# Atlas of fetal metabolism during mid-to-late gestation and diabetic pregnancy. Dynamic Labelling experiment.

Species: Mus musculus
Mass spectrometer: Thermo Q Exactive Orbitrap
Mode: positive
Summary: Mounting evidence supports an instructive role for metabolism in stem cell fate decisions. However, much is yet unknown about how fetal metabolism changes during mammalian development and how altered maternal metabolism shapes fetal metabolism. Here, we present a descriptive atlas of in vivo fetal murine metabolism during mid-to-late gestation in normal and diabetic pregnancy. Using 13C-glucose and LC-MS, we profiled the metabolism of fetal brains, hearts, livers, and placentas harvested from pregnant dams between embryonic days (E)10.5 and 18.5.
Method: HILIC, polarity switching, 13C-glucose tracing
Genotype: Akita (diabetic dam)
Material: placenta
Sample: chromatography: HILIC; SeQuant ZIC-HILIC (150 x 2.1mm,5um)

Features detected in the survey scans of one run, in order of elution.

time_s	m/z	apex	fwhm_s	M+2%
310	155.042	2.7e4	14	-
310	174.112	2.4e4	17	-
310	294.180	2.2e4	17	-
310	171.016	1.8e4	17	-
310	126.102	1.8e4	14	-
310	400.242	1.7e4	56	-
310	190.049	1.7e4	53	-
310	120.081	1.7e4	20	-
310	243.108	1.7e4	17	-
310	244.078	1.4e4	20	-
310	213.123	1.3e4	27	-
310	139.052	1.3e4	10	-
310	283.281	9.9e3	49	-
310	235.080	9.6e3	40	-
310	141.091	8.1e3	49	-
310	139.123	7.7e3	49	-
310	187.126	7.6e3	46	-
310	108.081	5.9e3	37	-
310	127.111	5.4e3	30	-
310	139.075	5.1e3	27	-
310	212.127	4.7e3	30	-
314	260.052	4.5e4	24	-
314	276.195	4.3e4	59	-
314	244.092	3.9e4	20	-
314	109.076	3.1e4	20	-
314	212.084	3.0e4	52	-
314	365.205	2.4e4	53	-
314	171.089	2.1e4	14	-
314	122.096	2.1e4	49	-
314	217.068	2.0e4	20	-
314	135.101	1.8e4	53	-
314	125.071	1.7e4	24	-
314	313.174	1.6e4	53	-
314	230.138	1.5e4	27	-
314	183.043	1.2e4	21	-
314	266.074	1.2e4	14	-
314	86.909	1.1e4	49	-
314	245.160	9.5e3	17	-
314	159.065	8.6e3	17	-
314	302.158	8.6e3	21	-
314	194.102	8.5e3	17	-
314	147.080	8.1e3	17	-
314	158.165	7.5e3	30	-
314	233.990	7.4e3	13	-
314	177.075	7.4e3	14	-
314	123.117	7.3e3	30	-
314	292.174	7.3e3	17	-
314	295.998	6.4e3	17	-
314	322.185	6.4e3	17	-
314	245.148	5.9e3	46	-
314	179.063	5.7e3	24	-
314	161.904	5.5e3	20	-
314	420.317	5.5e3	43	-
314	180.078	5.2e3	14	-
314	166.107	4.5e3	23	-
314	141.054	4.4e3	13	-
314	183.101	4.4e3	20	-
314	161.096	4.1e3	27	-
314	284.293	4.0e3	14	-
317	251.053	5.8e4	56	-
317	233.041	5.5e4	17	-
317	204.133	3.3e4	24	-
317	84.912	2.9e4	43	-
317	213.094	2.0e4	53	-
317	193.133	1.6e4	49	-
317	96.081	1.4e4	13	-
317	126.022	1.3e4	24	-
317	86.060	1.2e4	56	-
317	272.079	1.1e4	21	-
317	193.998	1.1e4	13	-
317	113.060	1.1e4	24	-
317	192.101	9.6e3	21	-
317	198.922	9.0e3	27	-
317	143.039	6.8e3	30	-
317	150.058	5.4e3	27	-
317	119.086	5.1e3	23	-
317	187.107	5.0e3	23	-
317	137.096	5.0e3	23	-
317	200.128	4.5e3	20	-
317	141.065	4.4e3	24	-
320	786.161	3.2e4	24	-
320	112.108	2.9e4	46	-
320	126.066	2.8e4	17	-
320	180.101	2.6e4	27	-
320	243.980	2.3e4	30	-
320	112.109	2.2e4	36	-
320	212.086	2.0e4	40	-
320	245.076	1.9e4	20	-
320	283.031	1.6e4	17	-
320	209.055	1.4e4	17	-
320	274.138	1.3e4	17	-
320	205.100	1.3e4	36	-
320	142.086	1.3e4	49	-
320	258.107	1.2e4	14	-
320	132.065	8.7e3	40	-
320	267.057	7.8e3	17	-
320	154.097	7.5e3	14	-
320	246.090	7.4e3	13	-
320	80.050	6.8e3	46	-
320	97.065	5.7e3	46	-
320	536.163	3.9e3	30	-
320	155.045	3.9e3	14	-
324	146.117	5.3e4	20	-
324	78.956	5.2e4	46	-
324	298.812	2.9e4	30	-
324	138.919	2.1e4	30	-
324	354.778	8.3e3	24	-
324	144.138	7.0e3	20	-
327	162.899	6.4e4	37	-
327	273.047	2.6e4	20	-
327	216.867	2.3e4	30	-
327	260.196	1.2e4	26	-
327	244.111	1.1e4	20	-
327	279.100	1.1e4	34	-
327	174.038	1.0e4	17	-
327	314.786	9.5e3	17	-
327	232.841	9.0e3	17	-
327	300.810	8.2e3	24	-
327	242.157	6.3e3	46	-
327	372.744	6.2e3	17	-
327	177.054	5.3e3	46	-
327	351.130	4.9e3	30	-
327	122.060	4.8e3	30	-
327	290.799	4.2e3	23	-
327	252.055	3.4e3	17	-
331	96.928	6.6e4	30	-
331	121.032	6.5e4	20	-
331	196.096	6.4e4	23	-
331	84.081	4.8e4	20	-
331	198.123	3.3e4	23	-
331	290.158	2.5e4	30	-
331	288.202	2.0e4	26	-
331	200.121	1.7e4	20	-
331	145.105	1.2e4	29	-
331	154.133	1.1e4	20	-
331	350.100	8.8e3	13	-
331	180.871	6.9e3	17	-
331	282.066	4.1e3	13	-
331	137.132	4.0e3	13	-
334	257.992	7.2e4	13	-
334	204.028	6.2e4	17	-
334	118.065	4.3e4	16	-
334	278.064	3.5e4	16	-
334	242.018	3.3e4	13	-
334	162.076	2.4e4	20	-
334	198.088	2.0e4	29	-
334	91.055	1.9e4	53	-
334	270.119	1.6e4	20	-
334	112.087	1.5e4	53	-
334	168.065	1.2e4	43	-
334	155.081	1.0e4	19	-
334	153.091	7.2e3	46	-
334	110.071	6.5e3	49	-
334	146.165	5.6e3	30	-
334	226.106	4.5e3	46	-
334	100.039	4.0e3	19	-
337	240.108	8.3e4	19	-
337	96.922	7.1e4	10	-
337	180.068	1.9e4	13	-
337	136.061	1.4e4	49	-
337	149.026	1.2e4	13	-
337	188.054	1.2e4	16	-
337	391.282	8.6e3	46	-
337	327.006	5.9e3	46	-
337	154.086	5.5e3	40	-
337	124.039	5.4e3	46	-
337	462.144	5.1e3	46	-
337	94.065	5.0e3	43	-
340	95.086	6.7e4	296	-
340	158.117	5.8e4	59	-
340	118.083	5.2e4	29	-
340	229.117	4.5e4	42	-
340	169.035	4.5e4	13	-
340	161.092	4.4e4	13	-
340	95.061	2.9e4	53	-
340	262.068	2.8e4	19	-
340	209.068	2.7e4	53	-
340	421.172	2.7e4	59	-
340	144.065	2.5e4	19	-
340	123.055	2.4e4	53	-
340	116.084	2.4e4	16	-
340	215.138	2.2e4	26	-
340	320.715	2.1e4	16	-
340	113.109	2.0e4	40	-
340	227.078	1.9e4	10	-
340	419.314	1.8e4	53	-
340	126.091	1.8e4	26	-
340	170.117	1.8e4	39	-
340	83.061	1.7e4	56	-
340	247.128	1.6e4	23	-
340	111.055	1.5e4	43	-
340	80.948	1.3e4	16	-
340	114.066	1.2e4	46	-
340	212.955	1.2e4	16	-
340	130.050	1.1e4	26	-
340	172.851	1.1e4	13	-
340	125.096	1.1e4	46	-
340	240.142	1.0e4	46	-
340	186.148	9.0e3	49	-
340	107.086	8.6e3	46	-
340	239.148	8.4e3	46	-
340	74.097	7.9e3	53	-
340	158.843	7.8e3	23	-
340	218.110	6.7e3	37	-
340	329.004	6.6e3	46	-
340	232.153	6.2e3	30	-
340	234.184	5.8e3	36	-
340	83.086	5.7e3	46	-
340	261.180	4.8e3	36	-
340	93.070	4.1e3	16	-
343	147.022	8.3e4	13	-
343	134.081	5.6e4	16	-
343	175.057	5.0e4	16	-
343	154.026	4.7e4	13	-
343	98.919	4.6e4	16	-
343	186.828	4.5e4	13	-
343	262.757	4.3e4	16	-
343	90.092	4.2e4	56	-
343	213.015	3.9e4	13	-
343	188.825	3.4e4	13	-
343	116.064	3.3e4	13	-
343	260.760	3.1e4	16	-
343	246.783	2.5e4	16	-
343	244.786	2.4e4	16	-
343	336.689	2.3e4	16	-
343	338.687	2.0e4	16	-
343	264.754	1.9e4	16	-
343	206.102	1.9e4	19	-
343	245.106	1.9e4	16	-
343	334.692	1.7e4	16	-
343	322.713	1.6e4	16	-
343	170.854	1.6e4	16	-
343	277.094	1.5e4	49	-
343	230.132	1.5e4	13	-
343	468.580	1.4e4	13	-
343	470.577	1.3e4	13	-
343	323.982	1.3e4	16	-
343	156.101	1.2e4	22	-
343	111.117	1.1e4	53	-
343	258.132	1.1e4	13	-
343	153.053	1.0e4	13	-
343	339.343	7.8e3	46	-
343	76.040	7.4e3	13	-
343	466.583	5.8e3	13	-
343	139.111	5.8e3	46	-
343	310.309	4.4e3	43	-
343	283.174	3.6e3	40	-
347	306.079	2.5e4	16	-
347	327.157	1.7e4	16	-
347	98.984	1.3e4	13	-
347	81.017	8.6e3	46	-
347	237.195	6.9e3	46	-
347	384.219	6.8e3	43	-
350	282.118	8.1e4	19	-
350	252.048	6.4e4	56	-
350	285.012	4.2e4	16	-
350	116.077	2.8e4	16	-
350	191.982	2.5e4	10	-
350	168.862	2.3e4	10	-
350	279.092	1.7e4	53	-
350	344.090	1.6e4	13	-
350	269.039	1.1e4	13	-
350	255.090	1.0e4	49	-
350	184.132	1.0e4	19	-
353	88.076	8.0e4	13	-
353	276.143	4.9e4	16	-
353	128.070	2.5e4	13	-
353	127.050	2.4e4	16	-
353	232.040	1.2e4	13	-
353	286.138	1.0e4	16	-
353	98.060	1.0e4	26	-
356	231.169	7.5e4	16	-
356	242.114	6.1e4	10	-
356	172.133	5.7e4	39	-
359	282.838	4.5e4	13	-
375	395.811	6.4e4	20	-
383	160.967	7.8e4	12	-
383	421.171	4.2e4	40	-
386	229.117	4.9e4	19	-
389	234.962	7.4e4	13	-
389	144.982	3.4e4	35	-
389	198.922	2.5e4	26	-
389	113.109	1.4e4	13	-
389	74.097	9.2e3	32	-
392	194.032	7.5e4	23	-
392	157.073	6.6e4	20	-
392	138.919	5.8e4	35	-
392	276.831	5.3e4	26	-
392	234.839	5.0e4	26	-
392	370.752	4.8e4	26	-
392	90.092	4.7e4	1029	-
392	170.057	4.0e4	23	-
392	354.779	3.9e4	26	-
392	300.810	3.8e4	23	-
392	231.988	3.7e4	13	-
392	178.879	3.5e4	29	-
392	192.050	3.5e4	16	-
392	176.883	3.4e4	29	-
392	188.128	2.9e4	16	-
392	376.786	2.6e4	29	-
392	414.742	2.5e4	23	-
392	141.113	2.0e4	32	-
392	218.865	2.0e4	29	-
392	161.904	2.0e4	32	-
392	111.068	1.9e4	16	-
392	98.926	1.6e4	32	-
392	514.698	1.4e4	19	-
392	356.777	1.4e4	26	-
392	174.039	1.3e4	13	-
392	260.857	1.2e4	26	-
392	576.698	1.2e4	17	-
392	138.066	1.1e4	13	-
392	93.045	9.3e3	13	-
392	454.696	9.2e3	17	-
392	476.742	8.4e3	23	-
392	81.017	7.9e3	29	-
396	180.871	8.1e4	29	-
396	251.942	7.4e4	13	-
396	316.784	7.2e4	26	-
396	254.948	7.1e4	13	-
396	328.862	6.6e4	13	-
396	177.878	6.0e4	29	-
396	347.084	4.4e4	13	-
396	156.071	3.8e4	13	-
396	112.087	3.3e4	23	-
396	206.048	3.2e4	13	-
396	282.838	2.6e4	29	-
396	278.828	1.8e4	32	-
396	176.864	1.5e4	13	-
396	179.876	1.5e4	23	-
396	94.933	1.4e4	26	-
396	318.783	1.2e4	23	-
396	198.097	1.1e4	29	-
396	146.165	1.0e4	26	-
396	204.086	1.0e4	29	-
396	115.095	8.7e3	29	-
396	138.055	8.6e3	29	-
396	80.954	7.8e3	29	-
399	133.060	4.8e4	10	-
399	249.036	4.1e4	17	-
399	272.077	3.9e4	26	-
399	218.042	2.5e4	23	-
399	276.047	2.3e4	16	-
399	144.065	2.3e4	26	-
399	190.049	2.0e4	35	-
399	116.107	1.6e4	32	-
399	338.805	1.4e4	26	-
399	244.901	1.3e4	19	-
399	162.076	1.3e4	29	-
399	118.065	1.2e4	32	-
399	219.174	1.2e4	26	-
399	172.152	1.2e4	29	-
399	162.905	1.1e4	29	-
399	255.090	1.1e4	32	-
399	170.117	9.8e3	13	-
399	239.148	9.4e3	26	-
399	164.897	8.4e3	13	-
399	257.148	8.0e3	13	-
402	499.892	6.2e4	13	-
402	733.086	5.4e4	13	-
402	132.102	4.2e4	19	-
402	272.976	4.2e4	13	-
402	212.084	4.1e4	22	-
402	214.098	3.8e4	41	-
402	561.892	3.5e4	13	-
402	87.016	2.8e4	13	-
402	97.026	2.4e4	13	-
402	338.340	2.4e4	41	-
402	223.080	2.4e4	22	-
402	174.112	2.1e4	16	-
402	637.132	1.9e4	13	-
402	400.243	1.6e4	29	-
402	146.980	1.6e4	35	-
402	398.768	1.4e4	26	-
402	199.169	1.3e4	32	-
402	187.060	1.3e4	19	-
402	313.174	1.3e4	29	-
402	274.186	1.3e4	16	-
402	436.724	1.2e4	19	-
402	220.029	1.1e4	19	-
402	195.087	1.0e4	29	-
402	516.696	6.1e3	16	-
406	338.181	7.2e4	19	-
406	171.016	5.4e4	13	-
406	246.928	3.5e4	9	-
406	130.043	3.4e4	16	-
406	116.034	3.1e4	13	-
406	192.998	2.6e4	9	-
406	112.108	2.0e4	28	-
406	114.893	1.4e4	32	-
406	117.066	1.3e4	19	-
406	260.171	1.2e4	16	-
406	114.119	1.1e4	32	-
406	96.089	7.2e3	19	-
406	256.262	6.9e3	19	-
406	111.081	6.9e3	26	-
406	422.175	6.4e3	22	-
408	261.143	7.2e4	12	-
408	167.021	6.9e4	18	-
408	244.969	5.5e4	12	-
